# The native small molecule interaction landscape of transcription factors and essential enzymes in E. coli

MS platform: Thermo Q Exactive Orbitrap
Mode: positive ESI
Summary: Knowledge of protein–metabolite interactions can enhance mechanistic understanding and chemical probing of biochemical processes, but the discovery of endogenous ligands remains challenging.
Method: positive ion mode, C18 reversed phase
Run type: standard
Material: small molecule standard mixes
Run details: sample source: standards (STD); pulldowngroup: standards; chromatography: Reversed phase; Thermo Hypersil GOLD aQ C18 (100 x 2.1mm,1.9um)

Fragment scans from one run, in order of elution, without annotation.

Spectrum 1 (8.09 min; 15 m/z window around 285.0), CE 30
strong (>30%): 51.9408 57.0707 69.0706 81.0704 83.0861 95.0860 97.1017 102.9485 109.1015 149.0232 218.8688 220.8842 282.2784 283.2587 284.2939
medium (5-30%): 55.0550 67.0549 67.9355 71.0861 72.9378 80.9485 85.1017 88.0763 89.0602 93.0703 121.1015 123.1171 208.8839 219.8703 226.8943 236.8786 242.2478 248.8784 281.2946 282.2252 285.2988

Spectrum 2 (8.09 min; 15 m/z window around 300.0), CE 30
strong (>30%): 51.9407 55.0550 57.0707 67.0550 69.0706 71.0861 80.9483 81.0705 83.0861 90.9771 95.0859 109.1014 149.0231 218.8683 219.8704 220.8848 236.8788 282.2791 293.1736 299.0618
medium (5-30%): 80.0501 88.0762 93.0372 93.0703 97.0650 97.1016 107.0857 119.0858 121.1014 123.0808 123.1171 226.8937 237.1126 279.2329 295.1144 295.1515

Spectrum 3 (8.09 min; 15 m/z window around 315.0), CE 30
strong (>30%): 77.0423 91.0579 93.0371
medium (5-30%): 55.0550 57.0707 59.0319 61.0112 67.0549 69.0706 71.0862 73.0474 75.0267 79.0216 81.0704 83.0861 85.1017 95.0163 95.0860 97.1016 105.0733 111.1171 119.0889 133.1044 147.1198 209.1172 237.1121 313.2732
weak (<5%): 62.9904 78.0419 94.0359 95.0339 145.1043 161.1356 175.1507 309.2043 314.2764

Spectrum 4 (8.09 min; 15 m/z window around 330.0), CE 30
strong (>30%): 75.0267 93.0371 325.2918
medium (5-30%): 57.0706 69.0705 71.0862 77.0423 80.9484 81.0704 83.0860 85.1017 91.0578 95.0856 97.1016 98.9845 109.1014 218.8682 313.2738 326.2972 327.0790 328.3397 329.3260 330.3349
weak (<5%): 55.0552 59.0322 61.0112 67.0551 79.0216 94.0362 97.0649 105.0734 111.1175 123.1168 209.1169 239.2367 310.3094

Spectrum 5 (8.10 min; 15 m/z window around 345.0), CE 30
strong (>30%): 59.0319 61.0112 73.0474 75.0267 77.0423 91.0578 93.0371 105.0733 329.3231
medium (5-30%): 57.0707 62.9904 69.0706 71.0862 77.0059 78.0419 79.0216 83.0860 85.1015 97.1015 111.1170 119.0889 133.1041 145.1042 147.1198 330.3253 343.3393
weak (<5%): 55.0549 67.0551 92.0572 94.0366 95.0162 95.0860 161.1357 189.1671 331.3255 341.3035

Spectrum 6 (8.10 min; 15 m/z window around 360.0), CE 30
strong (>30%): 57.0707 93.0371 353.2661
medium (5-30%): 55.0550 64.9781 67.0550 69.0706 71.0862 75.0267 80.9485 81.0704 82.9453 83.0862 85.1018 90.9772 91.0577 95.0860 97.1017 107.0522 109.1015 121.1012 123.1166 266.9822 267.2689 323.2770 341.3048 342.3075 345.3192 354.2694 355.2755 358.3671
weak (<5%): 85.0654 107.0858 111.1173 158.9639 226.9504

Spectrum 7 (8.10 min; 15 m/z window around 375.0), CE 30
strong (>30%): 57.0707 77.0424 91.0579 93.0371 329.3233 343.3392 357.3537
medium (5-30%): 55.0550 61.0112 64.9779 67.0548 69.0706 71.0863 73.0474 75.0266 79.0216 80.9483 81.0702 83.0860 85.1014 89.0603 90.9769 95.0161 95.0858 97.1015 105.0734 109.1017 111.1173 123.1168 129.0543 147.0647 195.1221 330.3265 344.3427 355.0695 358.3552

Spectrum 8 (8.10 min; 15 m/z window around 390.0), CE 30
strong (>30%): 149.0233
medium (5-30%): 55.0550 57.0707 67.0550 69.0706 71.0862 80.9484 81.0705 89.0602 93.0371 95.0861 97.1017 107.0524 109.1015 150.0269 167.0336 167.0551 195.1221 197.2010 377.3533 389.3279
weak (<5%): 64.9781 77.0421 82.9453 83.0862 90.9772 97.0654 107.0858 113.1327 121.1012 133.0859 169.0350 181.0712 198.1856 385.2924 385.3346

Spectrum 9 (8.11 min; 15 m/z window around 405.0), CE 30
strong (>30%): 57.0707 80.9484 93.0372 95.0860 107.0526 399.3501 400.3512
medium (5-30%): 51.9407 55.0550 64.9781 67.0550 69.0706 71.0862 74.0969 75.0267 77.0426 81.0705 82.9454 83.0861 85.1016 89.0602 90.9772 91.0578 93.0703 97.1015 109.1015 121.1010 123.0805 123.1175 137.1322 147.0657 167.0553 195.1233 216.9230 399.3060 401.3468

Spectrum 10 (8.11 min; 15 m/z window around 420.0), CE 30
strong (>30%): 57.0707 71.0862 80.9484 85.1017 107.0527 119.0857 149.0233 237.0790 413.2657
medium (5-30%): 55.0550 64.9781 69.0706 75.0267 81.0705 82.9453 83.0862 89.0603 90.9771 93.0372 95.0860 97.1015 107.0859 109.1016 120.0889 123.1172 127.1482 133.0858 150.0269 167.0552 185.0301 239.1482 253.0420 301.1426 413.3232 414.2700 417.3459

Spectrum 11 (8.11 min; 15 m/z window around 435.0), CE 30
strong (>30%): 80.9484 89.0602 90.9771 133.0861 239.1478
medium (5-30%): 55.0550 57.0706 59.0612 64.9781 67.0550 69.0706 71.0863 81.0705 82.9454 83.0861 85.1015 91.0580 93.0371 95.0860 97.1014 98.9844 107.0527 109.1013 111.1171 121.1014 123.1168 158.9644 167.0558 192.9796 226.9511 237.0793 399.3459 421.3532 428.3800 429.3190 429.3741

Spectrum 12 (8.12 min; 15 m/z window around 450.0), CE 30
strong (>30%): 55.0552 57.0707 59.0612 64.9781 69.0705 71.0862 80.9484 81.0705 82.9454 83.0863 85.1018 89.0602 90.9771 91.0578 95.0860 109.1014 133.0858 149.0233 239.1476 428.1327 443.3350 449.3013 450.3101
medium (5-30%): 74.0971 83.0493 93.0369 97.0654 97.1014 123.0420 123.0801 123.1169 167.0341 167.0556 321.8175 429.0848 445.1647

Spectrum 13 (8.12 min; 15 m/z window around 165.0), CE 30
strong (>30%): 104.9636 109.0650 122.9740 123.0805 132.9586 163.0388 163.1116
medium (5-30%): 51.9402 67.9355 72.0451 72.9377 81.0704 89.0714 90.9481 91.0545 93.0703 95.0495 95.0860 96.9380 105.0703 107.0858 108.9585 114.9484 119.9510 134.0724 137.0596 146.9745 149.0232 150.9687 153.0909 157.0176 158.0169 158.1539 161.0597 163.9771 165.0908

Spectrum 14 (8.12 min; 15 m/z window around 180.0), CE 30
strong (>30%): 116.9663 132.9587 159.0131
medium (5-30%): 51.9408 67.9356 69.0707 73.0290 81.0704 88.0221 93.0371 93.0704 95.0860 102.9485 105.0339 107.0856 109.0649 109.1014 119.0860 119.9511 121.1013 123.0806 130.9819 132.1020 137.0961 144.9974 149.0232 150.9511 160.0138 161.0093 163.9770 172.9933 173.0781 177.9565 178.1074 179.1063 180.1009

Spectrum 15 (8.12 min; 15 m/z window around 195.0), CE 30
strong (>30%): 57.0706 69.0706 74.0971 81.0704 83.0860 89.0602 95.0859 107.0858 109.1015 121.1015 139.1116 156.9983 187.0087 195.1741
medium (5-30%): 55.0550 67.0549 80.9484 93.0372 93.0704 95.0496 100.0761 111.1168 119.0858 123.0803 133.1008 135.0438 135.0804 135.1168 137.0959 167.0700 172.9933 191.0857 191.1426 193.1216 194.1169 195.1378

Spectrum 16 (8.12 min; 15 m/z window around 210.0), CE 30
strong (>30%): 80.9484 149.0233 171.0137 186.9688 201.0244 202.9636
medium (5-30%): 57.0707 67.0549 69.0705 81.0704 83.0859 93.0371 93.0702 95.0495 95.0860 97.0649 107.0857 109.1014 119.0855 121.1012 133.1009 135.1167 141.0003 156.9979 158.0270 160.9167 163.9772 174.9319 175.9035 177.9566 187.0085 188.9478 191.9723 207.1373 209.1166 209.1534

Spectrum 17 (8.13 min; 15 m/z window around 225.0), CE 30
strong (>30%): 90.9771 215.0401
medium (5-30%): 53.0394 55.0550 57.0707 67.0549 69.0706 79.0546 81.0705 83.0860 85.0653 91.0577 93.0370 93.0704 95.0496 95.0859 97.0652 107.0859 109.1015 119.0854 121.0648 121.1012 123.0805 123.1168 135.1169 141.0005 165.0549 171.0140 185.0296 187.0092 201.0244 217.0192 219.0464 219.1742 224.1280 225.0422

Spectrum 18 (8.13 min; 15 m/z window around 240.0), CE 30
strong (>30%): 237.0791
medium (5-30%): 55.0550 57.0707 58.0659 67.0549 69.0705 71.0862 73.0474 81.0704 83.0862 89.0601 91.0582 93.0371 93.0703 95.0860 97.0651 97.1016 107.0533 107.0858 109.1013 121.1013 123.0804 123.1169 135.0804 201.0240 218.8683 223.0635 224.0641 226.8935 231.0354 235.1322 235.1689 237.1469 238.0800 239.0703
weak (<5%): 85.0654

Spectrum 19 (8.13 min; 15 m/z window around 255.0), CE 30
strong (>30%): 55.0550 57.0707 69.0706 81.0704 95.0859 109.1015 209.1171 218.8679 249.1845
medium (5-30%): 51.9408 67.0550 71.0862 80.9483 83.0860 85.0652 88.0762 90.9771 93.0369 93.0702 97.0652 97.1014 98.9848 107.0860 119.0856 121.1011 123.0804 123.1167 149.0234 215.0408 233.1533 237.1118 245.0505 250.1879 251.1263 253.1421 254.2472

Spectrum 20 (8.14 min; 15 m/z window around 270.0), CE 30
strong (>30%): 51.9408 57.0707 69.0705 71.0862 81.0704 83.0860 88.0761 95.0859 109.1014 218.8681 220.8841
medium (5-30%): 55.0550 67.0549 67.9356 70.0659 72.9377 85.1016 90.9770 93.0370 93.0702 97.0650 97.1016 102.0918 106.0865 107.0858 111.0806 121.1012 123.1168 135.1167 219.8739 236.8789 256.2629 265.1790 267.1203 270.2791 270.3125

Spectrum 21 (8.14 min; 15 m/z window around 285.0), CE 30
strong (>30%): 51.9407 55.0550 57.0706 69.0705 81.0704 83.0861 88.0763 95.0859 97.1014 102.9484 109.1014 149.0235 208.8830 218.8684 219.8742 220.8841 236.8786 282.2778 283.2594 284.2950
medium (5-30%): 67.0549 71.0863 72.9377 80.9485 85.1017 89.0600 93.0370 107.0857 121.1012 123.1168 135.1168 226.8947 242.2479 281.2938 282.2236 285.2990

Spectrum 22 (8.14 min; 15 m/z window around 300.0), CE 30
strong (>30%): 57.0707 69.0705 71.0862 80.9485 81.0704 83.0861 90.9772 95.0860 109.1014 218.8682 220.8842 236.8782 299.0630
medium (5-30%): 51.9408 55.0550 67.0550 80.0497 85.1017 88.0762 93.0370 93.0704 97.1016 121.1014 123.1170 149.0234 208.8837 219.8707 226.8927 237.1115 268.9041 279.2313 282.2791 293.1740 295.1527 295.1889 295.2256

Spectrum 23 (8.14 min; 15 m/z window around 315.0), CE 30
strong (>30%): 77.0423 91.0579 93.0371
medium (5-30%): 57.0706 59.0319 61.0112 69.0705 71.0862 73.0475 75.0267 79.0215 83.0861 85.1018 95.0163 95.0859 97.1015 105.0733 111.1170 119.0888 133.1043 313.2734
weak (<5%): 55.0550 62.9904 67.0549 77.0059 78.0418 81.0704 92.0564 94.0359 95.0338 145.1040 147.1197 161.1353 209.1173 237.1118 309.2028

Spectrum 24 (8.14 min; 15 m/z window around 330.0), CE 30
strong (>30%): 75.0267 93.0371 325.2921
medium (5-30%): 55.0549 57.0706 67.0549 69.0706 71.0862 77.0424 81.0704 85.1017 91.0578 91.7615 95.0340 95.0859 98.9845 313.2741 326.2952 327.0795 328.3384 330.3379
weak (<5%): 61.0112 80.9483 83.0859 90.9774 94.0362 97.1015 105.0733 107.0858 109.1015 137.1328 218.8690 237.1124 239.2366 327.3270 329.3246

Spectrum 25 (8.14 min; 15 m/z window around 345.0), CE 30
strong (>30%): 75.0267 77.0423 91.0578 93.0371 329.3231
medium (5-30%): 57.0707 59.0320 61.0112 69.0706 71.0863 73.0475 79.0216 83.0861 97.1016 105.0733 111.1170 119.0888 133.1042 145.1044 330.3259 331.3234 343.3382
weak (<5%): 62.9904 67.0550 76.0261 77.0060 78.0418 85.1017 94.0365 95.0162 95.0340 125.1327 147.1200 161.1359 175.1514 344.3419

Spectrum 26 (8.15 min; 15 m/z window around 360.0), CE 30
strong (>30%): 57.0707 93.0371 353.2659 354.2694
medium (5-30%): 55.0549 67.0548 69.0705 71.0862 75.0267 80.9483 81.0705 82.9453 83.0862 85.1017 90.9771 91.0582 95.0861 97.1013 107.0526 107.0858 109.1013 123.1168 158.9639 226.9514 266.9827 267.2685 323.2773 341.3054 342.3097 345.3188 355.2758 358.3686
weak (<5%): 64.9780 123.0805 137.1326 356.2810

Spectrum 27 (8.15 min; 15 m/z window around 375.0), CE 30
strong (>30%): 75.0267 77.0423 91.0579 93.0371 329.3232 343.3388 357.3541
medium (5-30%): 55.0549 57.0707 59.0319 61.0111 67.0548 69.0706 71.0862 73.0474 79.0218 80.9485 81.0703 83.0860 85.1016 89.0603 90.9770 95.0858 97.1013 105.0736 109.1015 111.1171 119.0880 123.1170 129.0548 147.0649 167.0551 330.3260 344.3415 355.0692 358.3573

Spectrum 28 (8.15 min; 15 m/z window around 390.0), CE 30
strong (>30%): 149.0233
medium (5-30%): 55.0550 57.0707 67.0549 69.0706 71.0862 80.9483 81.0704 83.0860 89.0603 90.9772 93.0371 95.0860 109.1014 150.0267 167.0338 195.1228 197.2012 377.3530 389.3270
weak (<5%): 64.9781 77.0423 82.9454 91.7614 97.1017 107.0522 107.0861 111.1171 123.0805 123.1168 133.0857 167.0557 169.0349 198.1854 385.2892 385.3332

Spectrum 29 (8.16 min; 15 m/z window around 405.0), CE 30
strong (>30%): 57.0706 80.9484 93.0371 95.0861 107.0526 399.3502 400.3501
medium (5-30%): 55.0550 64.9781 67.0549 69.0706 71.0861 75.0267 77.0422 79.0215 81.0705 82.9453 83.0859 85.1017 89.0602 90.9771 91.0579 97.1015 107.0858 109.1016 117.0730 121.1012 123.1169 129.0547 133.0859 147.0653 167.0557 169.0348 195.1232 399.3063 401.3492

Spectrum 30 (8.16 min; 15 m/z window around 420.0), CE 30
strong (>30%): 57.0707 71.0862 80.9484 85.1018 119.0856 149.0232 237.0795 413.2664
medium (5-30%): 51.9408 64.9781 67.0549 69.0705 75.0269 81.0704 82.9455 83.0860 89.0601 90.9771 93.0370 95.0859 97.1016 107.0525 109.1014 120.0890 123.1168 127.1477 133.0856 150.0268 167.0555 169.0347 239.1491 253.0442 365.1668 413.3205 414.2716 417.3445

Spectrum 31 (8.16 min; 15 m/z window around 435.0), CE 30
strong (>30%): 57.0706 80.9484 89.0602 90.9771 158.9640 226.9513 237.0787 239.1487
medium (5-30%): 55.0550 64.9780 67.0549 69.0705 71.0861 81.0705 82.9454 83.0860 85.1018 91.0580 93.0371 95.0860 97.1016 98.9845 107.0526 109.1016 121.1013 123.0417 123.0805 123.1170 133.0857 167.0550 238.0799 399.3510 428.3816 429.2597 429.3173 429.3734

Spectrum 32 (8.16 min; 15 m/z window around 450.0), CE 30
strong (>30%): 55.0551 57.0707 59.0611 64.9780 69.0706 71.0863 80.9485 81.0705 82.9454 83.0860 85.1018 89.0601 90.9771 91.0577 93.0371 95.0860 109.1015 149.0233 239.1491 428.1336 443.3335 445.1629 449.3062 450.3105
medium (5-30%): 67.0550 93.0705 97.1017 107.0857 121.1010 123.1171 133.0861 167.0555 354.8141 422.8054 435.3677 444.3385

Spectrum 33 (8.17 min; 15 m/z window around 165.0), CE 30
strong (>30%): 89.0714 109.0650 122.9740 132.9586 163.0389 163.1116
medium (5-30%): 51.9399 72.0441 72.9369 81.0695 83.0860 90.9482 90.9771 93.0703 95.0496 95.0860 96.9380 102.0916 104.9636 107.0858 114.9484 117.0700 119.9511 123.0805 134.0725 137.0595 146.9743 149.0233 150.9685 153.0909 157.0176 158.0168 158.1538 159.0130 161.0596 165.0909

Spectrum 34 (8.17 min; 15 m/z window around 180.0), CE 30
strong (>30%): 116.9663 130.9818 132.9588 159.0131 163.9768
medium (5-30%): 51.9408 58.0659 67.9356 69.0706 73.0291 81.0704 83.9304 88.0220 93.0704 95.0859 102.9484 105.0337 107.0857 109.0651 114.9483 119.9511 121.1012 123.0805 132.1018 137.0960 144.9973 149.0231 156.9982 160.0137 161.0093 172.9936 173.0785 177.9564 178.1075 179.1066 180.1012

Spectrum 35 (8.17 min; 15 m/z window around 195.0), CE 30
strong (>30%): 57.0706 69.0706 74.0971 81.0705 89.0601 95.0860 111.1170 139.1116 156.9984 187.0088 195.1743
medium (5-30%): 55.0550 67.0549 71.0498 80.9485 83.0860 93.0370 93.0702 95.0495 100.0759 105.0703 107.0856 109.0650 109.1014 119.0859 121.1015 123.0804 135.0804 135.1167 137.0961 167.0698 172.9932 191.0859 191.1425 193.1207 194.1164

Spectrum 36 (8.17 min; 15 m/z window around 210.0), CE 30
strong (>30%): 80.9484 149.0232 171.0137 186.9689 201.0244 202.9637
medium (5-30%): 55.0549 57.0707 69.0706 81.0704 83.0860 88.0760 90.9771 93.0704 95.0496 95.0860 107.0857 109.1015 116.0531 119.0857 121.1011 123.0804 141.0004 156.9990 158.0269 160.9168 163.9770 174.9325 177.9563 187.0085 188.9474 191.1431 191.9721 207.1374 209.1162 209.1533

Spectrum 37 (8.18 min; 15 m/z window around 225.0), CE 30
strong (>30%): 90.9772 185.0295 215.0399
medium (5-30%): 53.0393 55.0551 57.0707 67.0549 69.0706 71.0499 79.0547 81.0704 83.0860 85.0652 93.0370 93.0703 95.0495 95.0859 97.0651 105.0451 107.0857 109.1015 121.0649 121.1012 123.0805 141.0003 165.0546 171.0136 187.0089 201.0243 216.0407 217.0192 219.0455 219.1741 223.1314 224.1282 225.0427

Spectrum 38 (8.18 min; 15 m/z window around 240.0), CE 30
strong (>30%): 237.0791
medium (5-30%): 55.0550 57.0707 58.0659 67.0550 69.0706 71.0862 73.0474 81.0704 83.0861 85.0653 89.0602 90.9772 91.0583 93.0371 93.0704 95.0859 107.0529 107.0854 109.1014 121.1013 123.0804 123.1169 135.0804 201.0242 208.8823 209.1168 218.8686 223.0634 224.0637 226.8934 231.0348 235.1688 237.1463 238.0800 239.0703

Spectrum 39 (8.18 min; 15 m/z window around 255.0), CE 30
strong (>30%): 57.0707 69.0705 80.9484 81.0705 95.0859 218.8678 249.1845
medium (5-30%): 51.9407 55.0550 67.0549 71.0862 83.0861 85.0651 88.0761 90.9771 93.0372 93.0700 97.0650 97.1015 98.9845 107.0856 109.1014 111.0441 121.1011 123.1169 135.1166 149.0232 209.1171 215.0394 219.8746 233.1533 245.0506 250.1889 251.1263 253.1410 254.2477

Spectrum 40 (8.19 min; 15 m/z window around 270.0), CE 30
strong (>30%): 51.9407 57.0707 69.0705 71.0862 81.0704 83.0860 88.0762 95.0859 109.1014 218.8684 219.8718 220.8842
medium (5-30%): 55.0550 67.0549 67.9355 70.0658 80.9484 85.1017 90.9771 93.0371 97.0650 97.1017 102.0914 106.0867 107.0857 111.1169 121.1010 123.0802 123.1169 208.8828 236.8785 256.2622 265.1780 267.1205 270.2790 270.3136
